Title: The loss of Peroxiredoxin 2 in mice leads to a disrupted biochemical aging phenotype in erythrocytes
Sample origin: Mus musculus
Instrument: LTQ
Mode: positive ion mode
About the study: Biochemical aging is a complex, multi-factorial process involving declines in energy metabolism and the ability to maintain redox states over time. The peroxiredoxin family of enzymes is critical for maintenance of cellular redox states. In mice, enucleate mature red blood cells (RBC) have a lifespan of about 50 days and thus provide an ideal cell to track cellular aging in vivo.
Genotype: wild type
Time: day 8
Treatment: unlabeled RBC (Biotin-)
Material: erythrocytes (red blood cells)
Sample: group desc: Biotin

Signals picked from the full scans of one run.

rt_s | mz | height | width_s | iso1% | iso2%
32 | 146.2 | 7.3e5 | 6 | - | -
32 | 150.9 | 1.8e5 | 4 | - | -
32 | 119.0 | 7.4e4 | 4 | - | -
32 | 164.9 | 7.3e4 | 4 | - | -
33 | 105.0 | 1.3e5 | 4 | 16 | -
34 | 136.9 | 7.3e4 | 4 | - | -
34 | 147.1 | 3.8e5 | 2 | 11 | -
34 | 133.0 | 1.1e5 | 3 | - | -
37 | 298.2 | 8.2e4 | 6 | 27 | -
37 | 462.7 | 1.2e5 | 4 | - | -
37 | 546.6 | 1.3e5 | 4 | 16 | -
37 | 614.6 | 8.2e4 | 5 | - | -
37 | 530.7 | 7.6e4 | 4 | - | -
38 | 630.5 | 1.2e5 | 3 | 31 | -
38 | 698.5 | 9.0e4 | 3 | 24 | -
38 | 168.8 | 3.6e5 | 3 | - | -
38 | 326.7 | 3.2e5 | 4 | 6 | 15
38 | 274.9 | 2.8e5 | 3 | - | -
38 | 342.7 | 2.8e5 | 3 | 8 | 25
38 | 206.9 | 2.4e5 | 3 | 10 | 22
38 | 410.7 | 2.0e5 | 3 | 10 | 23
38 | 478.7 | 1.9e5 | 4 | 12 | -
38 | 494.6 | 1.8e5 | 3 | 12 | -
38 | 562.5 | 1.4e5 | 4 | 14 | -
38 | 426.6 | 1.4e5 | 3 | 13 | -
38 | 646.5 | 1.1e5 | 3 | 22 | -
38 | 578.6 | 1.1e5 | 3 | - | -
38 | 510.6 | 9.7e4 | 3 | 10 | -
38 | 290.8 | 9.1e4 | 3 | - | -
38 | 682.5 | 7.9e4 | 4 | - | -
39 | 189.2 | 1.7e6 | 3 | - | -
39 | 190.8 | 8.1e5 | 3 | 3 | 14
39 | 107.0 | 8.0e5 | 4 | - | -
39 | 123.0 | 5.6e5 | 3 | - | -
39 | 258.9 | 3.6e5 | 4 | 6 | 16
39 | 242.9 | 2.4e5 | 4 | 6 | 12
39 | 152.9 | 1.9e5 | 4 | - | -
39 | 227.0 | 1.8e5 | 4 | - | -
39 | 310.8 | 1.8e5 | 4 | 7 | -
39 | 358.7 | 1.5e5 | 3 | - | -
